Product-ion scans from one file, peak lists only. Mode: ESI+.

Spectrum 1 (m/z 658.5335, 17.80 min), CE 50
<MZ>56.0487 61.0099 68.0487 70.0644 71.0677 72.0800 83.0596 84.0436 86.0593 86.0957 101.0701 104.0521 110.0706 111.0737 112.0862 115.0858 120.0801 127.0859 129.1016 136.0749 143.0809 155.0808 171.0758 185.0915 201.0686 209.1027 213.0863 234.1229 235.1183 246.0901 254.1494 263.1385 287.1500 310.1392 350.1453 352.1248</MZ>
<int>10.8 5.5 4.2 100.0 4.6 8.2 3.3 3.0 15.4 19.5 2.2 10.3 44.5 2.5 4.2 4.1 5.6 5.9 2.8 2.2 5.1 5.7 4.6 3.9 2.4 3.6 9.7 2.2 2.3 3.2 2.8 11.2 2.5 5.5 2.8 2.4</int>

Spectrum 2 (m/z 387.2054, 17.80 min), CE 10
<MZ>213.0821 231.0904 249.1010 371.2274 387.2052</MZ>
<int>0.8 1.2 1.1 1.9 100.0</int>

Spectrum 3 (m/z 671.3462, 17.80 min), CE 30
<MZ>70.0653 86.0966 110.0714 196.1444 263.1390 613.3407 671.3455</MZ>
<int>3.7 1.5 2.4 0.6 1.4 3.3 100.0</int>

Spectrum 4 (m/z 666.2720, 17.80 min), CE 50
<MZ>60.0444 70.0286 70.0651 72.0807 84.0443 86.0964 87.0552 88.0393 89.0596 102.0549 103.0389 110.0712 115.0501 118.0862 120.0807 127.0501 129.1022 130.0498 139.0501 141.0657 157.0607 159.0763 169.0607 170.0448 175.0713 175.1076 185.0556 187.0713 197.0557 212.0641 242.0771 311.1324 341.1071 412.1437 455.2267 525.2282</MZ>
<int>25.3 9.7 17.4 97.3 43.1 24.0 9.2 50.8 18.4 52.7 27.7 13.1 33.6 43.0 38.5 14.3 46.2 62.5 16.7 17.7 18.3 16.4 10.7 13.5 42.5 21.1 100.0 25.4 9.3 46.1 19.1 22.9 11.9 16.8 19.7 9.4</int>

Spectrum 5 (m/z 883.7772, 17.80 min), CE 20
<MZ>70.0615 80.9442 110.0678 134.9994 263.1362 264.1394 400.1953 748.8930 749.3956 787.4027 787.7380 796.4003 796.7328 797.0665 797.3997 878.1095 878.4388 883.7768</MZ>
<int>1.4 2.0 3.3 1.9 25.0 3.4 3.5 1.2 2.1 2.8 0.9 5.5 8.8 5.2 2.9 0.9 2.5 100.0</int>

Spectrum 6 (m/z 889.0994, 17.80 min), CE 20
<MZ>70.0617 80.9444 110.0678 132.9838 134.9994 203.0623 263.1363 264.1396 400.1954 546.7133 596.2463 792.3899 792.7232 801.7184 802.0560 802.3890 802.7244 883.4291 883.7634 889.0989</MZ>
<int>1.1 3.2 1.2 0.9 1.5 3.0 29.1 4.0 2.7 0.9 2.9 1.5 1.5 2.1 6.0 4.3 1.2 3.8 1.5 100.0</int>

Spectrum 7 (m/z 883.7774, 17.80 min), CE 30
<MZ>70.0619 72.0773 80.9444 86.0932 110.0681 111.0713 129.0991 155.0783 157.0940 235.1163 263.1365 264.1398 273.1320 301.1272 364.1748 382.1854 400.1958 464.2129 538.7360 639.6691 648.9995 649.3350 649.6688 672.6797 673.0138 673.3497 696.3581 696.6929 697.0266 748.8934 749.3958 787.0674 787.4002 787.7368 796.7364 883.7774</MZ>
<int>51.0 2.9 3.7 14.5 80.8 3.5 6.6 2.8 3.3 7.0 100.0 13.0 7.0 4.1 3.4 8.0 8.3 2.8 2.9 3.3 6.0 7.1 4.7 7.0 8.9 3.6 12.3 10.7 5.9 6.8 4.4 3.4 3.7 2.9 3.2 7.1</int>

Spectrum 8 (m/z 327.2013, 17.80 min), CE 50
<MZ>55.0539 56.9644 57.0695 67.0539 72.0806 81.0696 84.9594 89.0595 90.0910 95.0852 98.9838 116.9841 128.9842 130.9999 140.9843 142.9999 146.9947 153.0215 156.9792 158.9948 160.9741 162.9897 170.9948 171.0326 174.9898 183.0325 189.0054 189.0432 197.0482 199.0262 201.0434 209.0483 227.0589 245.0695 252.9102 305.0493</MZ>
<int>7.9 15.8 9.6 4.7 24.3 6.3 10.8 40.3 5.1 5.9 6.9 8.6 6.1 27.7 8.8 8.6 5.5 7.5 10.9 17.5 5.5 5.1 5.6 36.9 48.3 8.8 9.9 27.1 5.0 5.8 5.6 29.2 100.0 54.3 5.7 7.3</int>

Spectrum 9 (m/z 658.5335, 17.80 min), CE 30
<MZ>56.0491 61.0103 68.0490 70.0648 71.0680 72.0804 86.0597 86.0961 87.0993 104.0525 110.0709 111.0741 127.0863 129.1018 143.0812 155.0811 171.0761 185.0917 201.0689 213.0867 235.1187 246.0904 263.1387 264.1423 273.1342 310.1392 312.1552 372.1664 382.1873 400.1981 421.7009 434.2033 443.2034 480.2088 488.2301 488.5645</MZ>
<int>15.9 4.9 3.7 100.0 3.9 10.1 28.7 43.5 2.3 24.7 44.8 2.2 8.1 4.2 8.6 5.4 16.7 2.3 4.0 14.4 2.4 5.4 85.8 13.0 2.2 9.1 4.7 2.6 2.4 3.0 3.5 2.2 2.2 3.2 3.9 3.1</int>

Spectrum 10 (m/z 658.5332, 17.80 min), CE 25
<MZ>56.0492 61.0102 68.0490 70.0648 71.0680 72.0805 86.0598 86.0961 87.0994 104.0525 110.0710 127.0861 129.1017 143.0812 155.0810 171.0761 201.0689 213.0868 246.0904 263.1387 264.1421 310.1397 312.1553 379.6768 387.7085 400.1979 421.7005 480.2091 488.2296 488.5641 488.8988 527.7417 544.9188 545.2536 545.5875 577.2767</MZ>
<int>17.6 2.9 2.9 80.9 3.4 8.1 32.1 56.7 2.9 29.1 30.0 5.4 4.8 8.5 4.8 21.5 3.6 10.1 6.7 100.0 15.3 6.7 5.1 3.5 3.0 3.7 5.9 5.7 17.6 13.7 6.8 4.3 9.9 9.6 3.8 4.2</int>

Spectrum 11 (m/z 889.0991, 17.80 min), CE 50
<MZ>70.0619 71.0652 72.0775 80.9444 83.0571 86.0932 93.0415 110.0681 111.0714 112.0837 115.0834 120.0775 127.0834 129.0992 136.0725 155.0785 157.0942 197.1618 201.1204 209.1003 212.1365 225.1567 227.1109 235.1162 263.1363 270.1785 310.1370 314.1435 331.1703 335.1116 364.1745 404.1586 415.1018 453.1537 467.7250 533.1447</MZ>
<int>100.0 3.6 11.2 1.3 3.8 27.4 3.3 52.8 2.3 2.8 3.4 2.0 2.7 16.5 2.5 4.4 4.7 1.3 2.2 2.3 1.3 1.4 1.9 3.0 8.5 1.6 2.5 1.7 1.5 1.3 2.1 2.6 1.4 1.6 1.9 2.4</int>

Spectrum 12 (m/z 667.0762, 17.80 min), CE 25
<MZ>70.0628 72.0785 86.0942 110.0691 129.1001 157.0951 263.1373 264.1411 270.1796 421.6999 449.7578 492.3027 492.8041 500.8777 501.2123 506.3003 546.5667 552.2359 552.5703 552.9047 553.2391 608.6364 608.9718 609.3053 628.0527 630.3090 630.5601 630.8108 654.3223 654.6581 659.8237 662.5734 662.8244 663.0734 663.3238 667.0758</MZ>
<int>36.2 13.4 81.6 31.2 66.8 32.9 100.0 13.4 8.1 10.3 12.3 10.0 6.6 8.0 8.0 8.6 8.1 87.5 75.8 36.2 13.5 24.2 22.7 12.1 6.9 6.5 7.3 6.1 9.2 10.2 11.9 15.5 23.8 17.1 10.1 97.8</int>

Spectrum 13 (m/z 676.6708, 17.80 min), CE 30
<MZ>70.0645 72.0801 84.0437 86.0958 101.0703 110.0706 127.0859 143.1172 155.0809 196.1438 197.1279 214.1544 224.1388 225.1229 235.1184 242.1494 243.1529 252.1337 263.1385 264.1422 281.1603 282.1444 299.1709 300.1743 310.1393 366.2494 367.2325 382.1871 384.2602 394.2445 400.1974 409.2080 412.2550 418.2082 446.2031 464.2136</MZ>
<int>74.0 6.7 6.9 71.3 9.8 40.3 9.2 7.9 25.8 9.2 18.2 35.2 8.4 14.4 3.6 42.0 3.9 5.2 100.0 13.2 15.0 7.0 44.8 6.1 10.2 13.8 7.0 4.7 8.6 15.7 6.3 4.7 7.9 9.5 4.5 12.0</int>

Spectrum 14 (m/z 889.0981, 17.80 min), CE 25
<MZ>70.0636 86.0948 110.0698 129.1006 178.2305 235.1179 263.1377 264.1415 382.1863 400.1966 440.6733 546.7129 596.2475 645.2481 701.6793 702.0162 756.0347 756.3695 787.0568 792.3901 792.7235 793.0579 801.7226 802.0555 802.3879 802.7254 827.8485 828.3516 834.4067 840.0758 840.4108 840.7403 883.0902 883.4268 884.0935 889.0992</MZ>
<int>19.3 3.4 21.6 2.2 1.7 3.0 100.0 12.2 4.3 7.5 5.2 4.8 7.8 2.4 3.1 1.8 3.0 2.9 1.2 9.8 7.8 5.7 2.5 10.5 5.2 2.5 1.7 4.3 2.2 3.4 2.6 1.2 2.1 8.2 1.9 53.7</int>

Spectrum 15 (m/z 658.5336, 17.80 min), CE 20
<MZ>56.0491 70.0648 72.0803 86.0597 86.0961 87.0993 104.0525 110.0709 129.1017 143.0810 155.0809 171.0761 201.0688 229.0636 246.0905 263.1387 264.1425 310.1394 401.7047 421.7005 480.2088 488.2295 488.5639 488.8982 489.2323 515.2767 515.6110 539.5878 539.9214 540.2559 544.9196 545.2537 545.5881 545.9230 577.2752 577.7772</MZ>
<int>19.8 69.0 6.4 37.4 100.0 5.7 44.6 14.5 6.6 7.6 5.1 28.0 5.5 4.8 13.5 79.3 11.1 6.0 7.0 5.2 8.5 39.2 34.2 15.7 4.8 9.0 7.0 5.5 11.0 6.2 65.3 57.7 29.7 8.3 8.8 6.4</int>

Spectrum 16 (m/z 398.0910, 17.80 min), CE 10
<MZ>271.1537 357.2029 398.0906</MZ>
<int>1.8 0.7 100.0</int>

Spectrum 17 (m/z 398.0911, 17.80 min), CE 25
<MZ>80.9476 89.0595 121.0645 165.0906 200.9687 318.1027 335.1163 353.1269 357.0749 366.1188 398.0905</MZ>
<int>0.5 0.8 0.5 0.6 0.7 1.0 0.8 1.2 0.8 0.7 100.0</int>

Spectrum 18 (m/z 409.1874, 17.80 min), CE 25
<MZ>231.0904 249.1011 253.0724 409.1873</MZ>
<int>1.7 1.4 2.9 100.0</int>

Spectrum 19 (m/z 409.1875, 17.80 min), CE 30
<MZ>70.0652 72.0809 231.0906 249.1009 253.0724 271.0828 391.2091 409.1873</MZ>
<int>0.5 0.6 2.1 1.8 10.4 1.8 0.7 100.0</int>

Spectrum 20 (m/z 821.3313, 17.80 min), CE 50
<MZ>60.0450 70.0293 84.0450 86.0970 88.0398 96.0449 99.0557 102.0555 103.0548 117.0663 120.0813 121.0846 124.0397 127.0506 130.0503 132.0811 141.0663 145.0612 155.0456 157.0612 159.0768 169.0612 170.0452 173.0562 175.0719 185.0561 187.0718 197.0560 214.0827 217.0978 233.1652 235.1081 238.0826 242.0775 244.0931 284.0877</MZ>
<int>6.5 6.8 19.3 25.1 13.2 3.1 2.5 19.0 4.9 5.5 100.0 4.3 3.4 11.4 5.5 3.4 10.8 7.1 2.8 4.3 8.9 7.6 3.7 2.9 3.2 12.1 13.0 2.6 2.9 4.0 3.0 6.4 3.5 4.7 2.6 2.6</int>

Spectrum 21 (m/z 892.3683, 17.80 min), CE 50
<MZ>60.0449 70.0293 70.0655 84.0449 86.0970 88.0398 102.0555 103.0546 117.0662 120.0813 121.0845 124.0397 127.0507 130.0502 132.0811 139.0506 141.0663 145.0611 146.0967 157.0611 159.0769 169.0612 170.0451 185.0562 185.1288 187.0717 214.0824 217.0974 233.1653 235.1080 238.0826 242.0774 244.0930 256.0934 261.1236 284.0881</MZ>
<int>6.0 7.7 2.9 18.0 27.4 12.7 20.0 5.1 4.8 100.0 3.7 3.8 10.7 4.5 4.4 2.9 14.6 6.5 3.7 3.9 10.4 8.6 3.6 10.5 3.6 14.4 3.6 4.8 3.2 8.0 4.4 4.5 3.4 3.6 3.1 2.9</int>

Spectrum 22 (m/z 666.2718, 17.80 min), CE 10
<MZ>175.1079 289.1504 311.1323 389.1302 440.1750 511.2128 565.2420 649.3637 657.2666 657.7676 666.2711</MZ>
<int>0.5 0.7 0.9 1.1 0.6 0.8 0.7 0.8 1.3 0.6 100.0</int>

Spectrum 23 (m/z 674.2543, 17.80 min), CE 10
<MZ>674.2538</MZ>
<int>100.0</int>

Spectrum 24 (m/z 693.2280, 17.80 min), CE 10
<MZ>683.7192 684.2222 693.2278</MZ>
<int>0.9 0.6 100.0</int>

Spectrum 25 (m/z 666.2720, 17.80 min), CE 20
<MZ>72.0810 88.0395 89.0599 103.0391 118.0864 129.1023 133.0860 175.0714 175.1078 177.1122 185.0557 187.0714 203.0663 232.1291 235.1177 242.0772 244.0929 260.0877 289.1507 311.1326 361.1353 371.1197 389.1302 418.1931 440.1751 446.1517 489.2304 511.2122 512.2150 565.2422 565.7441 624.2960 649.3636 657.2661 657.7667 666.2704</MZ>
<int>50.1 14.5 16.1 26.5 57.7 14.7 33.7 66.1 98.5 21.9 15.3 68.1 100.0 28.7 13.2 63.8 13.1 35.2 49.4 87.0 29.2 21.7 85.5 21.5 56.5 12.5 18.5 70.2 13.1 28.5 13.9 21.5 30.6 23.8 15.0 69.3</int>

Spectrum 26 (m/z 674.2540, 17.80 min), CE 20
<MZ>389.1299 480.1934 573.2246 616.7408 617.2417 624.7196 625.2213 665.2486 665.7452 666.2433 674.2538</MZ>
<int>0.6 0.9 0.9 4.9 2.6 2.9 1.3 2.0 2.0 1.0 100.0</int>

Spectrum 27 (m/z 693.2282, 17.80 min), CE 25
<MZ>70.0651 72.0809 86.0964 110.0711 175.1076 214.1550 242.1500 263.1395 289.1501 311.1325 378.1745 411.1120 422.1642 440.1744 456.1397 499.1657 501.1251 511.2112 527.1778 592.1985 599.1250 626.7101 627.2110 627.7108 634.6891 635.7148 636.2152 636.7165 643.6926 644.1935 675.2167 675.7177 684.2224 684.7226 685.2219 693.2273</MZ>
<int>2.5 4.9 2.5 2.0 1.5 1.4 1.4 3.5 1.2 4.5 1.5 1.1 1.2 1.9 1.4 2.9 1.3 2.9 1.2 2.3 1.6 4.3 2.1 1.1 2.5 14.1 7.2 1.2 9.0 3.9 1.4 2.1 20.7 13.0 5.2 100.0</int>

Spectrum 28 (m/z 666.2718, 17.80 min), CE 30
<MZ>72.0809 86.0965 87.0442 88.0394 89.0598 102.0550 103.0391 115.0503 118.0863 120.0808 129.1023 130.0499 131.0703 133.0860 147.0652 157.0608 159.0765 172.0716 175.0714 175.1077 177.1122 185.0557 187.0714 197.0557 203.0663 232.1292 242.0772 244.0929 260.0877 271.1401 289.1508 311.1326 389.1302 440.1751 511.2123 624.2963</MZ>
<int>74.7 15.0 20.9 22.3 77.9 36.2 100.0 14.7 62.3 14.4 34.7 27.8 12.1 78.0 16.9 13.4 22.3 10.7 98.2 72.1 25.7 52.4 67.8 10.3 53.0 12.4 75.6 13.5 21.5 9.9 12.4 46.5 10.8 27.2 39.0 14.2</int>

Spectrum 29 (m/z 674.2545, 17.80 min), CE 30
<MZ>72.0809 102.0551 118.0864 129.1023 130.0499 175.0714 175.1078 185.0558 187.0714 203.0663 242.0772 260.0877 394.1689 430.6587 480.1926 480.6942 523.6907 530.1831 558.2013 567.2066 567.7081 573.2253 573.7268 607.7372 615.7147 616.2136 616.7411 617.2422 617.7434 624.7198 625.2212 625.7258 665.2489 665.7468 666.2459 674.2539</MZ>
<int>29.0 8.4 7.7 5.7 6.5 25.7 9.9 12.1 12.1 12.0 19.1 6.5 14.6 12.0 32.2 12.9 9.6 10.7 6.6 35.0 17.3 19.8 10.0 10.3 13.0 10.3 67.7 35.6 8.9 63.9 31.6 11.5 16.5 15.4 6.0 100.0</int>

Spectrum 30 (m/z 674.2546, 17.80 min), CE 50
<MZ>55.0542 60.0444 70.0287 70.0651 72.0807 84.0444 86.0964 87.0553 88.0393 102.0549 115.0502 117.0658 118.0862 120.0807 127.0502 129.1022 130.0498 139.0501 141.0658 145.0607 157.0607 159.0763 169.0608 175.0713 175.1076 185.0556 187.0713 197.0556 203.0660 242.0451 242.0770 295.0713 316.1234 339.0612 392.1241 438.1297</MZ>
<int>6.8 41.2 7.1 5.6 100.0 35.4 39.0 5.5 41.4 54.2 28.1 10.1 24.5 44.1 8.6 27.9 52.5 8.9 9.7 9.7 13.5 8.6 7.2 34.4 11.6 58.1 15.5 6.6 5.7 6.4 11.2 8.3 10.0 5.5 9.3 8.8</int>

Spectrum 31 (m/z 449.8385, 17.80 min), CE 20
<MZ>55.0543 60.0446 70.0288 72.0809 73.0842 88.0394 89.0427 102.0551 115.0503 118.0863 129.0657 129.1022 130.0499 139.0503 145.0606 157.0608 158.0446 175.0713 175.1077 176.0749 185.0556 187.0715 203.0662 204.0698 214.0824 224.0664 242.0771 284.0876 394.1682 394.6700 411.4963 414.8243 428.4978 438.1606 443.8356 444.1694</MZ>
<int>1.6 7.0 3.1 44.9 1.6 60.2 1.8 3.2 4.8 9.5 1.8 1.5 18.0 3.5 1.7 10.7 2.3 100.0 3.5 5.8 7.4 2.4 49.3 3.3 1.7 2.6 5.9 1.3 7.0 2.3 2.5 1.9 2.1 3.1 3.1 1.3</int>

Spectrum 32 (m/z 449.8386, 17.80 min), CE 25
<MZ>55.0544 60.0445 70.0289 72.0809 73.0843 86.0965 88.0394 89.0427 98.0237 102.0551 115.0503 118.0863 127.0502 129.0659 129.1023 130.0500 139.0503 141.0659 145.0607 155.0450 157.0608 158.0449 159.0765 175.0714 175.1077 176.0750 185.0557 187.0713 203.0663 224.0665 242.0772 394.1685 394.6699 428.4954 430.6586 431.1599</MZ>
<int>2.6 16.1 5.6 63.2 2.5 2.5 76.9 2.1 2.1 6.2 11.5 10.3 2.9 3.4 3.5 34.1 5.6 2.2 3.0 2.2 15.1 3.4 4.2 100.0 4.6 5.6 9.2 5.6 30.2 2.4 4.5 14.2 5.7 2.2 6.6 2.1</int>

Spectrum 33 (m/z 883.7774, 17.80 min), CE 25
<MZ>70.0619 80.9446 86.0933 110.0682 129.0992 134.9997 157.0941 235.1164 263.1364 264.1401 273.1321 382.1852 400.1958 672.6789 673.0164 696.3596 696.6935 697.0284 741.3804 748.8957 749.3954 750.7115 751.0469 751.3810 787.0678 787.4020 787.7354 788.0689 796.4002 796.7337 797.0675 797.4018 819.8694 820.3682 878.1080 883.7769</MZ>
<int>21.3 3.1 7.7 38.9 2.8 2.6 2.1 3.7 100.0 12.3 3.7 6.5 11.1 2.4 2.9 7.4 7.4 5.2 2.4 7.4 5.0 3.4 4.4 2.7 9.1 14.7 9.1 2.8 11.4 14.4 10.1 5.4 3.4 3.6 3.0 63.1</int>

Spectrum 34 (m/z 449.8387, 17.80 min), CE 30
<MZ>55.0544 60.0446 70.0289 72.0809 73.0843 84.0445 86.0966 88.0394 102.0551 115.0503 117.0659 118.0863 120.0809 127.0503 129.0659 129.1024 130.0499 139.0502 140.0343 141.0659 145.0608 155.0451 157.0608 159.0765 175.0714 175.1078 176.0749 185.0557 187.0714 195.0400 203.0663 242.0772 394.1687 394.6700 430.6584 431.1599</MZ>
<int>5.7 29.2 10.3 97.3 3.9 4.5 5.9 100.0 16.2 19.7 4.2 14.0 6.1 5.3 4.6 5.5 55.4 9.3 4.2 7.9 5.2 3.7 17.1 11.1 99.1 6.1 5.7 11.3 11.2 3.5 21.4 4.0 20.7 7.2 15.3 6.3</int>

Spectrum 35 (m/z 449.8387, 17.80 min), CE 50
<MZ>55.0543 60.0444 70.0288 72.0808 73.0842 84.0444 85.0396 86.0964 88.0393 96.0444 97.0396 98.0237 99.0554 102.0550 112.0393 115.0502 117.0659 118.0863 120.0808 124.0393 127.0502 129.0658 129.1022 130.0499 139.0502 140.0343 141.0658 157.0608 159.0764 169.0608 175.0713 185.0557 187.0713 295.0713 316.1234 392.1247</MZ>
<int>10.2 45.1 20.2 100.0 3.7 35.7 6.5 23.6 79.9 6.0 3.5 6.1 3.9 41.1 7.0 24.5 5.9 11.0 39.7 7.6 7.9 3.5 9.1 53.7 6.8 5.0 15.9 8.8 10.7 3.9 26.2 6.9 7.2 4.4 6.0 3.8</int>

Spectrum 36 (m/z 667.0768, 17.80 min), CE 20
<MZ>70.0624 86.0941 110.0687 129.1000 157.0951 178.2288 263.1372 264.1405 270.1790 421.6997 449.7578 492.3027 492.8028 506.3004 506.8028 552.2361 552.5706 552.9045 553.2384 608.6373 608.9714 609.3046 628.0527 628.3043 628.5543 630.3089 630.5587 654.3238 659.5722 659.8228 660.0740 662.5736 662.8243 663.0745 663.3231 667.0759</MZ>
<int>1.6 6.1 1.1 4.8 3.4 1.2 9.1 1.3 1.3 1.2 2.7 3.1 1.4 4.3 2.3 13.1 11.9 5.6 1.4 2.6 3.5 1.4 1.5 1.9 1.2 1.6 1.8 1.9 1.4 1.8 1.4 6.0 7.7 7.1 1.7 100.0</int>

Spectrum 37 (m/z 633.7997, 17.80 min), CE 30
<MZ>56.0494 60.0444 84.0444 86.0964 102.0549 104.0528 120.0807 126.0549 129.1022 154.0498 155.0814 159.0763 171.0763 173.0920 173.1284 187.0713 189.0869 190.0903 191.1027 201.0869 201.1233 207.1128 217.0818 218.0856 230.1499 235.1077 245.0768 254.1499 256.0927 260.1060 274.1033 288.1187 316.1140 319.1973 369.1769 420.2447</MZ>
<int>5.9 18.2 6.2 77.2 14.7 10.5 26.0 24.0 17.8 17.6 9.9 7.0 24.5 33.5 8.4 5.5 100.0 6.2 6.4 27.2 6.5 13.5 78.5 6.6 7.0 9.5 7.1 5.2 7.1 5.2 6.3 12.7 19.8 7.9 5.2 5.0</int>

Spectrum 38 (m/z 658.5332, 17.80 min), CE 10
<MZ>70.0647 86.0593 86.0962 104.0522 171.0756 263.1386 488.2294 488.5641 506.3007 506.8016 539.5881 539.9205 540.2559 544.9197 545.2535 545.5883 545.9208 552.9718 553.3048 553.6388 658.5332</MZ>
<int>5.4 2.0 18.7 5.6 1.9 4.3 7.5 3.4 2.1 1.0 3.1 3.3 3.3 44.0 38.2 20.4 2.2 10.0 7.5 3.1 100.0</int>

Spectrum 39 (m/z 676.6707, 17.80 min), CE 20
<MZ>70.0643 86.0956 101.0701 110.0703 143.1169 155.0805 197.1277 214.1543 224.1386 225.1226 242.1492 243.1526 263.1383 264.1416 299.1707 300.1739 366.2493 367.2331 368.2364 384.2599 385.2628 394.2443 395.2261 412.2548 413.2581 464.2133 539.5875 539.9218 540.2562 577.2747 577.7754 670.6667 671.0009 671.3350 671.6687 676.6699</MZ>
<int>12.1 82.1 11.4 5.1 6.7 5.1 9.4 44.7 6.8 7.2 62.9 6.1 63.8 8.0 66.6 8.0 9.8 48.3 8.3 36.4 6.7 31.8 20.3 100.0 19.8 12.0 29.7 25.8 12.2 18.2 10.2 24.3 27.9 17.2 4.7 10.4</int>

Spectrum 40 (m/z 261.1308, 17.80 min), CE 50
<MZ>55.0539 55.9339 56.9645 67.0538 79.0538 81.0695 84.9594 91.0538 93.0570 93.0695 95.0852 102.9700 105.0695 106.0647 111.8916 120.0804 120.9805 125.9858 127.8863 129.9022 143.8814 143.9964 147.9128 161.8920 163.9075 165.9234 175.9077 179.9027 181.9183 183.9340 188.9394 193.9184 197.9133 199.9290 206.9501 261.1307</MZ>
<int>4.2 3.8 42.7 5.7 5.8 5.1 100.0 7.9 20.1 5.9 3.1 21.8 4.2 7.3 20.9 6.4 9.6 4.2 2.0 35.4 11.9 3.2 40.3 7.4 1.8 54.5 9.9 9.2 9.3 27.1 7.7 11.2 10.7 6.4 8.3 16.7</int>

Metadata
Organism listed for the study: Homo sapiens
Project: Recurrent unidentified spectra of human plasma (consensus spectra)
